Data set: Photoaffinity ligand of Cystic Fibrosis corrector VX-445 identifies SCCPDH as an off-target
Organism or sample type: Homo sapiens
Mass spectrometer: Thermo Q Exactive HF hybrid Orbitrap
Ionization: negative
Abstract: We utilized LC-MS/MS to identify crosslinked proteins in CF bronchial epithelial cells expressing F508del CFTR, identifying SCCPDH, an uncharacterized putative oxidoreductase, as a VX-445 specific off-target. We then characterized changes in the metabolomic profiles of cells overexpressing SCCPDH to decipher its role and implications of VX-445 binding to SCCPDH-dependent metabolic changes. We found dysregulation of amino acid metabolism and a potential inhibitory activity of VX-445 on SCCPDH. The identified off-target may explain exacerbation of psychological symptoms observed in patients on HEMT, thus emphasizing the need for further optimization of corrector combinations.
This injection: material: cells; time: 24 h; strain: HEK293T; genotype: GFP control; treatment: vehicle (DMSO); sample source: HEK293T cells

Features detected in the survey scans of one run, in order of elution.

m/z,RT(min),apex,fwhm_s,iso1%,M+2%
284.996,2.63,2.5e4,7,-,-
187.048,2.64,1.4e5,4,-,-
196.072,2.64,6.1e4,9,-,-
296.686,2.64,4.6e4,9,-,-
226.761,2.64,3.6e4,3,-,-
192.930,2.64,3.2e4,7,-,-
212.997,2.64,2.9e4,3,-,-
80.917,2.64,2.3e5,11,-,-
222.764,2.64,1.8e5,12,-,-
208.984,2.64,3.0e4,8,-,-
240.990,2.64,2.8e4,13,-,-
244.985,2.64,2.4e4,2,-,-
161.045,2.65,2.5e5,2,12,-
339.008,2.65,5.3e4,8,-,-
375.605,2.65,3.7e4,6,-,-
433.011,2.65,3.7e4,24,-,-
413.005,2.65,3.0e4,23,-,-
329.657,2.65,7.9e4,4,-,-
187.046,2.65,3.5e4,2,-,-
189.040,2.65,3.3e4,6,-,-
274.996,2.65,2.8e4,18,-,-
354.983,2.65,2.8e4,6,-,-
255.026,2.65,2.8e4,15,-,-
142.992,2.65,2.7e4,2,-,-
547.021,2.65,2.7e4,2,-,-
294.688,2.66,5.0e4,8,-,-
862.555,2.66,3.9e4,9,-,-
535.021,2.66,2.9e4,5,-,-
395.014,2.66,2.9e4,2,-,-
493.013,2.66,2.8e4,10,-,-
451.039,2.66,2.8e4,23,-,-
239.760,2.66,2.8e4,9,-,-
363.008,2.66,2.7e4,8,-,-
268.985,2.66,2.7e4,6,-,-
230.988,2.66,2.7e4,5,-,-
384.994,2.66,2.6e4,4,-,-
224.995,2.66,2.4e4,13,-,-
224.762,2.66,1.4e5,11,-,-
285.708,2.66,6.3e4,9,-,-
377.603,2.66,3.8e4,4,-,-
453.018,2.66,2.9e4,5,-,-
313.012,2.66,2.7e4,3,-,-
406.996,2.66,2.7e4,5,-,-
252.994,2.66,2.6e4,16,-,-
111.008,2.66,1.0e5,5,-,-
289.703,2.66,3.0e4,5,-,-
292.691,2.66,2.6e4,7,-,-
248.741,2.67,5.0e4,9,-,-
187.036,2.67,3.8e4,4,-,-
243.755,2.67,3.3e4,9,-,-
254.990,2.67,3.0e4,2,-,-
447.009,2.67,2.7e4,3,-,-
333.653,2.67,3.3e4,7,-,-
265.010,2.67,3.1e4,6,-,-
238.995,2.67,3.0e4,8,-,-
212.998,2.67,2.9e4,2,-,-
833.520,2.67,2.9e4,5,-,-
206.988,2.67,2.8e4,5,-,-
385.011,2.68,2.8e4,10,-,-
463.003,2.68,2.5e4,12,-,-
315.007,2.68,2.4e4,3,-,-
85.029,2.68,1.2e5,5,-,-
220.766,2.68,7.8e4,11,-,-
413.025,2.69,2.6e4,7,-,-
485.005,2.69,2.4e4,6,-,-
331.655,2.69,5.8e4,6,-,-
332.998,2.69,2.7e4,16,-,-
439.003,2.69,3.0e4,6,-,-
471.009,2.69,2.6e4,7,-,-
861.552,2.70,7.8e4,8,-,-
320.998,2.70,3.8e4,8,-,-
304.986,2.70,3.2e4,2,-,-
499.003,2.70,2.6e4,12,-,-
367.019,2.70,2.5e4,11,-,-
429.000,2.70,2.6e4,13,-,-
264.991,2.70,2.6e4,15,-,-
283.710,2.71,3.5e4,2,-,-
399.009,2.71,3.2e4,20,-,-
106.040,2.71,1.2e5,1,-,-
383.015,2.71,3.9e4,20,-,-
353.004,2.71,3.0e4,5,-,-
395.014,2.71,2.8e4,6,-,-
374.990,2.71,2.4e4,8,-,-
250.739,2.72,9.4e4,11,-,-
187.047,2.72,8.3e4,2,-,-
889.582,2.72,2.9e4,4,-,-
187.048,2.72,6.1e4,2,-,-
479.033,2.72,3.0e4,2,-,-
334.997,2.72,2.9e4,10,-,-
180.812,2.73,3.3e4,3,-,-
515.015,2.73,2.9e4,18,-,-
182.987,2.73,2.8e4,4,-,-
421.012,2.73,2.8e4,16,-,-
529.030,2.73,2.6e4,14,-,-
100.933,2.73,5.1e4,61,-,-
336.993,2.73,4.0e4,31,-,-
208.786,2.74,5.2e4,7,-,-
206.789,2.75,1.0e5,8,-,-
204.791,2.75,9.6e4,7,-,-
321.018,2.76,2.9e4,19,-,-
511.022,2.76,2.8e4,2,-,-
417.017,2.76,2.6e4,6,-,-
836.539,2.76,4.3e4,11,-,-
256.985,2.77,2.5e4,21,-,-
88.040,2.77,2.4e5,2,-,-
247.000,2.77,3.1e4,6,-,-
305.003,2.77,2.9e4,11,-,-
281.005,2.77,2.4e4,8,-,-
429.036,2.77,2.4e4,12,-,-
417.000,2.78,2.9e4,10,-,-
440.998,2.78,2.6e4,12,-,-
180.812,2.78,3.5e4,4,-,-
178.815,2.79,8.9e4,13,-,-
863.568,2.79,8.7e4,11,56,19
242.064,2.79,6.1e4,4,-,-
285.000,2.79,3.6e4,14,-,-
369.035,2.79,2.5e4,7,-,-
835.536,2.79,8.7e4,11,-,-
176.817,2.79,7.4e4,12,-,-
131.053,2.80,5.1e4,5,-,-
437.022,2.80,4.1e4,21,-,-
189.040,2.80,2.6e4,6,-,-
136.862,2.80,2.4e4,5,-,-
381.019,2.81,3.4e4,12,-,-
463.022,2.81,3.0e4,6,-,-
331.002,2.81,2.4e4,24,-,-
180.813,2.81,2.4e4,2,-,-
197.807,2.81,2.4e4,16,-,-
190.060,2.82,4.9e4,8,-,-
140.985,2.82,3.8e4,10,-,-
531.010,2.82,2.6e4,22,-,-
267.010,2.82,2.6e4,16,-,-
188.061,2.83,1.8e5,10,-,-
115.020,2.83,1.2e5,17,10,-
106.040,2.83,1.0e5,1,-,-
191.073,2.84,2.6e4,7,-,-
94.995,2.85,5.0e4,14,-,-
475.022,2.85,2.6e4,14,-,-
565.012,2.85,2.4e4,5,-,-
386.990,2.86,2.7e4,9,-,-
106.041,2.88,4.4e4,1,-,-
162.838,2.89,2.4e5,7,-,-
132.867,2.89,1.8e5,13,-,-
189.857,2.89,4.0e4,20,-,-
187.860,2.89,6.6e4,20,-,-
162.838,2.90,2.2e5,1,-,-
160.841,2.90,2.2e5,2,-,-
164.835,2.90,7.6e4,20,-,-
136.862,2.90,5.9e4,26,-,-
141.867,2.90,3.1e4,10,-,-
134.046,2.91,1.9e5,7,6,-
160.841,2.91,2.2e5,11,-,-
91.029,2.92,9.5e4,1,-,-
162.838,2.92,2.2e5,4,-,-
178.920,2.93,6.6e4,28,-,-
526.165,2.93,3.8e4,10,-,-
313.052,2.93,3.6e4,20,-,-
189.033,2.97,1.7e5,6,11,-
155.045,2.97,4.5e4,5,-,-
135.030,2.97,1.4e5,2,-,-
106.041,2.98,1.6e5,1,-,-
162.022,2.98,6.5e4,6,-,-
301.047,2.98,3.0e4,7,-,-
135.030,3.00,1.8e5,1,-,-
134.046,3.01,1.8e5,3,-,-
265.083,3.01,8.2e4,5,-,-
162.838,3.02,1.9e5,10,-,-
160.061,3.03,1.6e5,6,8,-
106.040,3.03,1.3e5,1,-,-
146.965,3.04,2.6e4,20,-,-
135.030,3.05,2.1e5,7,-,-
106.041,3.05,6.0e4,1,-,-
132.867,3.06,1.7e5,1,-,-
174.001,3.07,4.5e4,25,-,-
135.030,3.12,1.7e5,4,-,-
192.033,3.12,2.7e4,8,-,-
162.041,3.15,3.9e4,13,-,-
243.062,3.16,2.4e5,13,11,-
134.046,3.16,2.0e5,3,-,-
289.068,3.16,7.0e4,12,17,-
106.040,3.16,6.5e4,1,-,-
279.039,3.16,2.3e5,13,11,33
146.982,3.17,4.0e4,25,-,-
106.041,3.18,9.2e4,1,-,-
116.928,3.18,8.3e4,80,-,-
306.058,3.18,9.9e4,14,12,-
157.011,3.19,9.6e4,31,-,-
313.098,3.19,6.0e4,14,-,-
334.097,3.19,4.1e4,11,-,-
134.046,3.20,2.4e5,13,-,-
266.089,3.20,3.1e4,14,-,-
357.055,3.22,5.3e4,13,-,-
106.040,3.23,7.9e4,1,-,-
112.051,3.24,3.2e4,15,-,-
106.040,3.26,2.2e5,1,-,-
199.022,3.28,1.3e5,18,8,-
331.078,3.28,1.3e5,5,16,-
175.024,3.28,3.3e4,5,-,-
304.063,3.29,6.5e4,15,-,-
380.082,3.30,3.1e4,14,-,-
